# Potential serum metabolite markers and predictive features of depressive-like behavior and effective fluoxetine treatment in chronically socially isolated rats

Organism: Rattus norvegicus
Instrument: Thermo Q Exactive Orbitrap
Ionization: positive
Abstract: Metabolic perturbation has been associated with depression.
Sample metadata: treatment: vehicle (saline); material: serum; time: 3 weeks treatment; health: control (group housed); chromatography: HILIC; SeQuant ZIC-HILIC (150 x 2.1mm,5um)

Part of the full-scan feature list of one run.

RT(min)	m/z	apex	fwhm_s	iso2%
15.39	133.063	2.9e4	69	-
15.39	106.086	2.7e4	301	-
15.39	243.078	2.3e4	66	-
15.45	189.134	1.7e6	13	-
15.45	168.076	2.1e5	23	-
15.45	232.165	8.9e4	10	-
15.45	83.052	8.1e4	46	-
15.45	393.296	6.1e4	106	-
15.45	223.106	3.3e4	63	-
15.45	239.097	3.1e4	109	-
15.45	138.066	2.5e4	76	-
15.45	100.079	2.2e4	46	-
15.45	248.983	2.2e4	56	-
15.45	760.579	2.0e4	46	-
15.45	152.995	1.9e4	73	-
15.50	259.139	1.2e5	13	-
15.50	260.196	5.6e4	16	-
15.56	104.107	1.1e6	13	-
15.56	288.202	4.1e5	13	-
15.56	202.155	1.1e5	13	-
15.56	250.177	5.7e4	99	-
15.56	81.042	4.3e4	109	-
15.56	346.207	3.6e4	13	-
15.56	136.048	2.4e4	43	-
15.56	413.265	2.4e4	33	-
15.61	105.042	1.2e6	76	-
15.61	246.144	2.2e5	20	-
15.61	175.144	1.9e5	13	-
15.61	286.175	1.4e5	30	-
15.61	83.069	8.1e4	43	-
15.61	198.123	3.9e4	17	-
15.61	298.186	2.9e4	86	-
15.61	94.062	2.8e4	136	-
15.61	83.074	2.6e4	89	-
15.61	147.168	2.6e4	73	-
15.61	228.007	2.4e4	102	-
15.61	112.112	2.1e4	36	-
15.61	160.181	2.0e4	17	-
15.67	178.990	2.1e4	96	-
15.73	304.161	5.3e5	17	-
15.73	210.121	1.9e5	13	-
15.73	211.116	6.3e4	30	-
15.73	145.097	2.5e4	60	-
15.73	192.101	2.0e4	76	-
15.78	170.128	9.7e4	17	-
15.78	171.112	5.2e4	17	-
15.78	153.102	4.2e4	17	-
15.78	190.131	3.5e4	30	-
15.78	122.060	2.1e4	50	-
15.78	127.073	2.1e4	20	-
15.78	127.050	2.0e4	155	-
15.84	224.083	1.3e6	887	-
15.84	203.139	1.1e6	13	-
15.84	61.040	9.6e5	69	-
15.84	205.154	9.7e4	13	-
15.84	164.920	9.0e4	27	-
15.84	142.938	7.8e4	17	-
15.84	228.195	7.6e4	219	-
15.84	222.067	6.1e4	251	-
15.84	183.965	4.7e4	13	-
15.84	83.040	4.5e4	36	-
15.84	140.107	3.4e4	23	-
15.84	150.055	3.4e4	46	-
15.84	256.175	3.1e4	232	-
15.84	133.031	2.7e4	79	-
15.84	307.160	2.5e4	20	-
15.84	154.086	2.3e4	23	-
15.84	249.105	2.3e4	116	-
15.84	206.073	1.9e4	30	-
15.89	204.134	2.1e5	13	-
15.89	205.118	1.9e5	13	-
15.89	109.076	1.9e5	17	-
15.89	171.089	1.6e5	17	-
15.89	61.029	1.5e5	20	-
15.89	126.102	1.0e5	13	-
15.89	83.080	5.0e4	63	-
15.89	147.112	4.5e4	17	-
15.89	272.160	4.2e4	17	-
15.89	273.040	3.6e4	13	-
15.89	158.154	3.2e4	146	-
15.89	269.210	2.1e4	17	-
15.95	276.155	6.9e5	13	-
15.95	119.118	6.0e5	13	-
15.95	192.074	4.7e5	20	-
15.95	214.056	1.0e5	13	-
15.95	144.113	7.8e4	13	-
15.95	298.136	7.5e4	13	-
15.95	270.016	2.5e4	20	-
15.95	139.123	1.9e4	46	-
16.00	88.075	1.0e6	139	-
16.00	77.070	3.2e4	178	-
16.00	133.063	2.6e4	63	-
16.06	84.081	8.2e5	129	-
16.06	84.057	5.8e5	20	-
16.06	130.159	5.6e5	33	-
16.06	60.045	3.0e5	129	-
16.06	93.044	2.2e5	20	-
16.06	160.096	1.1e5	142	-
16.06	83.068	7.7e4	23	-
16.06	152.107	2.5e4	60	-
